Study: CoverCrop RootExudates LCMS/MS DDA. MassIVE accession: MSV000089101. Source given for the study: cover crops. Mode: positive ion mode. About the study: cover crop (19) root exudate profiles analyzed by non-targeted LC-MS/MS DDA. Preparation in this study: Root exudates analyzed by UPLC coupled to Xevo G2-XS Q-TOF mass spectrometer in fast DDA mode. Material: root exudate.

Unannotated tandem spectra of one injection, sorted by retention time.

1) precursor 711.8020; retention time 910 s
m/z = 186.1086,221.0659,319.1541,346.2357,395.2507,415.2970,457.1989,477.8218,513.0902,528.7342,543.0728,544.2925,546.1550,549.4763,550.3135,626.9271,639.6315,643.9838
intensity = 71,80,100,57,74,54,57,83,57,71,94,89,51,69,57,91,54,60

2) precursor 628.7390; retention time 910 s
m/z = 89.0558,236.9915,250.8938,291.0177,369.8340,374.1580,401.1641,416.9429,462.1174,473.9721,481.9666,485.6642,512.9894,527.4092,583.5052,587.5620,588.4889,591.3625,617.2529
intensity = 61,61,61,61,65,74,65,58,65,100,61,74,68,65,71,74,65,65,58

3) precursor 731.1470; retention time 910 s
m/z = 99.0843,216.1266,277.2083,358.0479,359.2011,359.2101,374.2966,409.3708,477.3289,489.3217,489.3439,501.3471,619.4616,628.7599,654.5474,663.4474,663.6110,679.3860,703.4572,708.4823,728.2964,731.1537
intensity = 1,1,1,2,2,3,2,3,1,2,2,2,2,2,2,1,1,2,2,2,1,100

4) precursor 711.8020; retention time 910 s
m/z = 162.9970,312.2987,416.9221,455.3092,601.8663,610.3894,648.1180,683.5544,711.8049
intensity = 3,2,4,2,3,2,2,3,100

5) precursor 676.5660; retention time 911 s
m/z = 132.9835,221.1584,281.0993,283.1750,292.1810,339.1380,341.0631,431.2710,431.2937,507.1285,600.3508,600.9015,639.6158,648.1036,648.4315,648.7538
intensity = 23,38,23,23,24,26,32,24,23,23,36,41,24,100,58,23

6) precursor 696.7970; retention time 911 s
m/z = 297.2694,427.1862,517.2349,568.3484,599.8068,611.3976,613.3007,613.5175,629.4065,636.6949,661.4464,662.6362,679.6105,683.3898,694.0914,696.7974
intensity = 4,8,6,4,7,4,6,8,5,5,5,4,4,4,6,100

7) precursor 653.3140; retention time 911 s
m/z = 81.0338,158.9633,263.2499,280.2669,287.0096,298.2725,370.3271,370.3393,428.3583,471.3061,533.5869,533.8209,548.6563,573.4685,608.3826,610.7869,625.3796,636.5923,636.6160
intensity = 37,30,70,37,27,30,30,39,27,67,49,31,66,27,27,27,36,100,49

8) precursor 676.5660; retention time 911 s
m/z = 223.1569,324.8322,365.2655,376.1006,449.4195,454.9707,542.1247,553.3693,563.3648,636.3380,648.1126,648.4293,648.7618,649.4380,658.5648,659.6014,659.9396
intensity = 22,21,26,39,20,36,26,29,20,20,27,100,81,22,32,28,33

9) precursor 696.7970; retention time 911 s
m/z = 233.1769,307.1360,425.3655,505.3107,508.4293,563.3776,569.3083,669.3442,678.6061,679.5152,696.7974
intensity = 9,13,7,9,7,7,7,8,7,8,100

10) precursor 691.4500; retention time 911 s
m/z = 139.1485,207.1688,226.9498,227.1779,279.1794,300.1808,375.3127,445.3056,446.0442,586.3341,667.7750,675.1791,691.4520
intensity = 7,7,9,7,13,9,9,7,8,7,12,10,100

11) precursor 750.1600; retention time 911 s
m/z = 269.2492,283.2650,319.8988,363.8618,446.2805,473.3266,498.1477,525.3418,618.2408,648.7476,665.4925,668.9141,677.4547,681.3179,687.6507,704.5209,711.6193,730.8219,731.1492,750.1583
intensity = 14,5,6,7,6,6,6,9,5,5,6,5,5,5,5,4,5,4,8,100

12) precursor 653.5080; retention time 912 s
m/z = 132.0974,207.0952,249.1760,262.2532,298.2950,370.3350,442.1321,494.4666,562.3809,569.4376,601.5602,608.6902,613.4817,613.5392,620.6650,636.5389,636.5746,636.5953,636.6243,653.5017
intensity = 43,25,19,20,54,19,26,38,37,19,31,22,60,24,18,19,44,77,43,100

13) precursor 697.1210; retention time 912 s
m/z = 83.0261,116.0800,329.9937,386.9404,407.0992,414.8916,561.3569,561.5469,585.1507,657.5870
intensity = 44,42,65,48,44,60,42,62,40,100

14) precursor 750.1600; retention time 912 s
m/z = 111.1143,312.1001,369.3691,370.3861,463.2962,469.8235,497.8702,568.2868,576.4331,581.7459,588.8620,605.4123,614.9396,643.4076,648.4373,663.4379,669.6147,705.5083,706.3575,709.5064,744.9736,750.1621
intensity = 4,5,4,5,4,4,6,5,4,6,5,4,4,4,7,4,5,5,4,5,6,100

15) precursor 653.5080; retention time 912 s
m/z = 161.1255,221.1422,222.0734,238.1351,245.2258,262.2510,270.1982,280.2635,416.1355,505.3363,531.9283,564.7545,568.3308,569.3734,608.3563,611.4523,618.5972,624.3806,636.1639,636.5981,636.9626,647.0208
intensity = 34,63,29,29,29,84,29,32,32,29,31,58,37,29,45,35,34,66,31,100,44,50

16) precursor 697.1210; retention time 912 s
m/z = 221.0786,311.2912,337.9833,379.0697,487.0011,506.3466,528.2245,550.3710,612.3564,614.7367,615.0085,642.6920,665.6655
intensity = 14,16,12,13,17,30,12,15,15,32,13,100,24

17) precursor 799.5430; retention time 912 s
m/z = 318.2224,381.2022,624.9727,658.5756,673.3895,673.9457,717.4026,729.0157,731.1387,760.5123,772.1364,790.3984,799.5442
intensity = 13,39,18,20,14,15,13,23,13,37,18,16,100

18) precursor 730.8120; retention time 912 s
m/z = 233.1777,329.8237,341.1905,401.2509,432.3434,433.7602,489.4282,530.3821,593.9764,611.5679,621.9570,622.3081,648.7686,667.5794,703.4661,711.8062
intensity = 50,52,39,85,50,50,52,46,83,50,100,43,52,39,41,78

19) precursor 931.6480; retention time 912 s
m/z = 260.0963,292.1270,343.0270,481.9610,531.3575,657.4494,658.9572,695.4078,731.8127,758.4966,788.7331,838.7165,879.7405,895.9089,931.6577
intensity = 9,11,9,10,11,11,10,12,11,17,12,13,10,9,100

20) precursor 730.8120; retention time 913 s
m/z = 244.1789,341.1834,377.2068,489.3134,498.3398,517.2984,543.9053,559.3214,578.1884,616.3183,618.4493,619.3945,620.4695,640.4478,644.4063,663.5162,668.5543,680.4921,688.5446,712.7169,715.4714,730.8223
intensity = 5,2,3,2,2,2,2,3,2,2,2,2,2,2,3,4,2,8,3,2,2,100

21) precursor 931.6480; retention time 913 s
m/z = 344.0321,449.2593,520.3199,680.9737,771.4608,774.5969,785.4741,796.5640,812.0473,816.2672,831.5322,855.0214,887.7498,895.6906,931.6496
intensity = 5,4,5,10,5,4,4,4,4,4,18,5,4,7,100

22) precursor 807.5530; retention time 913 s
m/z = 115.0757,138.0942,233.1623,453.1793,471.9400,487.1094,559.0901,707.5145,779.5339,807.5601
intensity = 3,3,2,4,3,4,3,3,4,100

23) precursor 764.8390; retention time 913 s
m/z = 115.0750,403.2047,429.3713,493.0432,550.2682,589.8753,639.2664,665.2309,684.6564,701.5735,730.2892,764.8423
intensity = 4,8,7,5,6,5,5,4,6,5,5,100

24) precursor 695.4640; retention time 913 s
m/z = 123.9434,157.1303,164.9233,170.1904,186.1244,244.1780,273.1890,289.1418,296.9274,406.3756,412.2941,429.2722,437.2886,438.2843,453.7915,455.9482,496.3305,527.0654,537.3152,568.3539,612.8919,657.8615
intensity = 95,75,45,48,68,100,57,86,48,48,93,52,55,84,55,55,57,48,61,57,64,50

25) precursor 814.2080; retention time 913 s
m/z = 258.1945,281.0525,295.2288,316.0728,349.1952,385.2507,431.3628,495.3573,555.5180,686.1284,747.8345,749.4553,769.4785,774.9386,797.6011,802.8337,814.2177
intensity = 13,6,5,6,6,6,7,5,8,7,7,6,5,5,5,6,100

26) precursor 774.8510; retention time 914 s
m/z = 249.1183,284.0583,341.3429,392.3703,514.8685,571.9547,588.4714,594.6411,621.4368,666.8758,677.7100,692.8932,737.5027,759.2349,774.8522
intensity = 6,6,5,5,18,5,4,4,7,5,4,4,4,4,100

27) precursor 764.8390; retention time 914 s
m/z = 59.0520,191.1227,207.1295,292.1275,334.1187,417.3637,595.9216,622.4339,681.5433,689.9353,690.5258,702.5844,715.9457,724.9748,751.4898,764.8364
intensity = 11,7,7,7,10,10,7,14,13,9,7,11,7,7,7,100

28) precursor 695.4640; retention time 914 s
m/z = 138.9963,186.1168,186.2086,299.2759,333.2280,366.8863,454.7994,514.9368,544.0977,544.3318,635.5309,665.4323,669.1146,678.4454,679.6076,683.7465,695.4626
intensity = 48,57,43,57,57,52,43,57,69,64,69,52,100,57,57,43,45

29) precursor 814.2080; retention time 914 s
m/z = 292.1322,454.3818,723.5098,733.9852,742.5922,750.4824,758.7215,778.5682,786.0557,814.2119
intensity = 6,7,9,5,9,6,6,11,7,100

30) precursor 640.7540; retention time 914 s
m/z = 217.1847,244.1579,257.2504,299.1561,321.1075,325.2624,343.7209,349.3455,371.2468,380.2501,386.2966,401.2433,408.1084,409.7856,429.2707,438.2823,468.8072,487.8194,547.3655,553.3389,601.4552,611.7953
intensity = 32,32,42,27,36,39,58,38,67,77,52,27,27,100,27,92,36,52,32,36,50,36

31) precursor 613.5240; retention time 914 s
m/z = 177.1219,185.9862,189.0509,202.1592,213.0048,223.0936,227.1923,342.0581,417.2336,419.9328,567.4088,569.4904,613.5318
intensity = 30,30,28,28,20,27,21,40,39,26,31,20,100

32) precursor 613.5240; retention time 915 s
m/z = 133.0889,133.0945,144.0787,157.1073,177.1113,239.1593,297.0013,354.2222,404.2661,415.2513,439.0280,444.2771,445.2489,477.3100,497.9067,555.4428,571.5593,597.5167
intensity = 42,100,38,55,64,47,29,29,39,33,52,34,39,49,51,49,29,33

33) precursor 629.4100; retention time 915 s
m/z = 89.0587,174.8906,197.1865,415.2446,429.3427,547.9642,586.0264,590.4113
intensity = 50,64,55,57,48,43,61,100

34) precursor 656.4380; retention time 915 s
m/z = 134.9443,374.9988,396.1223,401.9315,439.3795,517.6639,564.8512,580.0651,638.4866,656.4405
intensity = 14,14,19,28,15,18,21,15,14,100

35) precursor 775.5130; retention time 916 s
m/z = 223.0868,341.9163,489.3865,524.7909,561.3606,575.4137,576.9490,595.9200,691.6209,744.9924,765.6389,775.5110
intensity = 10,9,10,23,15,9,14,10,23,12,13,100

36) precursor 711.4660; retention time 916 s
m/z = 109.1031,147.0736,221.1325,232.1118,259.1343,304.8001,320.1421,375.2287,408.2384,468.4094,491.3333,494.0066,495.3289,527.1262,563.3852,608.4296,621.4068,622.4639,670.4834,678.0998,690.9365,711.4731
intensity = 5,5,5,6,4,5,5,3,4,6,9,5,5,4,9,3,4,4,6,4,6,100

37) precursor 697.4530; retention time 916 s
m/z = 244.9125,482.4307,483.3201,545.3585,571.5063,589.5357,600.0893,613.3905
intensity = 69,51,100,77,100,51,60,60

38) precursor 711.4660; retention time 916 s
m/z = 113.0603,139.1541,240.1193,284.2587,292.1881,426.2932,429.2975,483.8952,536.4753,632.4696,649.0943,665.4931,670.9796,671.4131,709.9575,711.4702
intensity = 3,3,4,3,3,3,3,3,3,4,3,4,4,10,4,100

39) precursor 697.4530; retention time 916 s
m/z = 108.0851,124.0861,241.0423,334.1898,381.1529,431.2743,448.2039,495.8197,542.0129,563.3663,588.5104,608.0111,648.4315,654.4229,680.5919
intensity = 43,43,31,31,38,93,81,36,47,36,34,41,41,100,33

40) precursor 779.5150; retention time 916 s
m/z = 115.1158,173.1580,217.0762,414.0865,517.3436,525.8603,563.4910,679.4648,695.1374,696.9387,713.9761,733.5596,743.9893,752.2090,755.4886,756.8529,757.0865,779.5207
intensity = 10,6,10,7,6,6,6,9,8,6,9,8,6,8,6,7,6,100

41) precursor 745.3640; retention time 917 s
m/z = 186.1258,293.0990,377.2007,408.7542,461.2876,464.3125,503.7805,508.8391,540.8419,604.4124,609.1206,677.4750,704.9753,713.7757,717.4824,728.6483,737.4963
intensity = 37,39,39,35,40,33,35,53,37,32,42,37,33,40,100,88,33

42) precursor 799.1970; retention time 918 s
m/z = 218.9585,313.1690,414.8304,424.9244,438.2922,441.7752,481.2181,493.4914,545.1069,582.5043,600.6593,604.9510,648.1038,725.5508,740.9675,753.4953,756.4404,759.5033,799.1993
intensity = 6,7,5,6,7,5,5,5,5,6,5,5,11,5,6,5,9,7,100

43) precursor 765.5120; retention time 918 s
m/z = 85.1134,155.1856,175.1289,185.1228,304.2593,448.2956,610.4144,648.0974,765.5140
intensity = 11,5,4,8,4,4,5,4,100

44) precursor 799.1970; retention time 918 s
m/z = 479.3647,505.1340,525.7556,590.3836,648.4340,673.4363,734.6036,758.5107,771.2069,795.3806,799.1929
intensity = 10,8,9,9,8,10,10,11,8,10,100

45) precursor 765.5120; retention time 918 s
m/z = 64.9750,331.2018,349.2647,506.3855,527.3051,549.4666,598.3501,646.4542,648.4292,719.5623,725.5527,728.5482,730.5786,751.1146,760.1641,765.5059
intensity = 5,4,4,4,5,6,11,5,10,7,6,4,6,9,5,100

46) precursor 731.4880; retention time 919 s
m/z = 115.0753,175.1353,320.2246,448.2059,459.6534,477.3184,485.9077,504.3533,504.7692,550.0592,582.9059,699.9664,731.4786
intensity = 8,8,11,7,22,7,8,11,12,7,9,7,100

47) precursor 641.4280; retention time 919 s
m/z = 157.0987,207.1266,215.1679,241.0762,248.1598,269.0358,279.1908,301.2086,309.2944,313.1973,314.7260,386.0816,409.2650,409.7724,432.2365,467.3005,467.7940,507.0711,601.0767,619.4263,624.6087,641.4194
intensity = 17,25,35,17,29,17,17,19,22,40,17,23,32,19,20,19,26,23,21,29,19,100

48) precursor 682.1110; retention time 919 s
m/z = 241.0444,265.1748,317.9501,319.2216,341.0139,429.0905,562.3600,597.5261,663.0427,670.5605,680.2255
intensity = 47,47,47,63,53,71,55,55,60,47,100

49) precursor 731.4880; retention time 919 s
m/z = 81.0273,185.1074,215.1437,233.9085,507.5140,547.4078,649.1000,651.4355,714.4496,714.6937,714.9480,731.4902
intensity = 3,4,5,4,4,5,4,5,4,5,4,100

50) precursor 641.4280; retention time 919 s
m/z = 101.0583,117.0301,117.0912,120.0939,215.1433,235.1877,244.1590,273.1816,294.1622,315.2435,344.9312,351.7158,400.2516,405.3329,438.2939,448.2780,458.8189,467.3281,505.3472,554.8788,600.5354,641.4191
intensity = 27,27,43,23,35,29,21,32,33,33,30,50,24,25,48,21,24,68,25,90,21,100

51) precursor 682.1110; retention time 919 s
m/z = 59.0518,187.1310,191.1288,291.1920,351.3197,372.1885,460.9444,557.3358,571.8606,618.5972,642.9887,647.4488,647.5626,682.1188
intensity = 11,11,6,7,9,5,6,7,6,6,5,9,12,100

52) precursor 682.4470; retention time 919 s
m/z = 269.0363,325.1229,416.6616,429.0870,530.8279,637.0916,642.9441,646.5710,648.4411,682.4495
intensity = 12,35,11,10,15,10,10,15,14,100

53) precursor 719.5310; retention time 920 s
m/z = 161.0305,281.1176,337.2650,371.2372,410.2744,438.7615,464.2949,471.3917,471.4472,634.4670,648.4606,649.0880,678.2668,691.4629,697.1306,697.4708,719.5402
intensity = 7,5,5,5,4,5,4,4,5,7,12,5,5,6,6,9,100

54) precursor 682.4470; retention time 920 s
m/z = 303.1482,407.2982,445.9160,596.4611,641.4254,664.6241,665.9713,667.7349,676.5609,682.4564
intensity = 2,2,3,2,4,3,2,6,2,100

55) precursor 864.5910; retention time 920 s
m/z = 232.1367,446.0399,647.4690,648.1263,648.4219,654.5903,703.8969,779.6083,781.1667,842.8928,864.5997
intensity = 6,5,5,15,5,8,5,5,14,9,100

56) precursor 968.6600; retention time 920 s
m/z = 117.0947,249.1815,400.8097,447.3343,482.3304,581.4464,674.5205,689.7801,702.5661,714.0785,715.5248,742.5277,763.9958,796.7053,799.2916,799.4911,833.2145,842.5281,941.2766,951.5353
intensity = 54,48,42,38,40,87,48,71,46,69,48,48,100,42,60,42,44,46,56,46

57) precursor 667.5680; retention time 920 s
m/z = 181.9449,200.1215,317.1984,323.1899,396.3125,608.4183,643.4274,648.4255,654.6586,667.5651
intensity = 15,22,40,25,15,15,28,34,15,100

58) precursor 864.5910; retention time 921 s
m/z = 112.0576,126.0777,195.1197,329.9761,338.9497,613.2868,623.6165,628.4985,648.4362,663.6876,682.1399,853.2167,864.6003
intensity = 13,10,8,8,5,5,22,16,12,5,5,6,100

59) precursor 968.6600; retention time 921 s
m/z = 175.1253,176.1394,233.1821,263.2039,271.2036,313.7543,354.2941,363.9468,423.3493,458.8597,562.9069,582.4312,626.5626,640.1798,673.0488,697.0537,707.2568,730.8191,854.9451,928.0624,951.5862,968.6551
intensity = 4,4,4,4,4,6,4,4,5,5,4,4,4,9,6,4,4,6,5,4,4,100

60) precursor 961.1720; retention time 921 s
m/z = 572.3963,961.1634
intensity = 1,100

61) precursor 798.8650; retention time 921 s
m/z = 90.9794,321.1711,577.8851,600.3459,629.6001,652.7079,692.7883,718.4414,724.6785,736.5126,777.2025,797.2034,798.8602
intensity = 5,20,13,16,9,6,8,7,6,20,6,5,100

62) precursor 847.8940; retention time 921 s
m/z = 287.0943,446.1354,495.0191,513.0224,597.3376,649.7782,765.4562,785.2551,806.5330,812.6007,830.5522,830.6597,847.9033
intensity = 7,7,5,6,4,4,4,5,4,5,4,4,100

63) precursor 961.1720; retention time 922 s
m/z = 651.4485,961.1616
intensity = 1,100
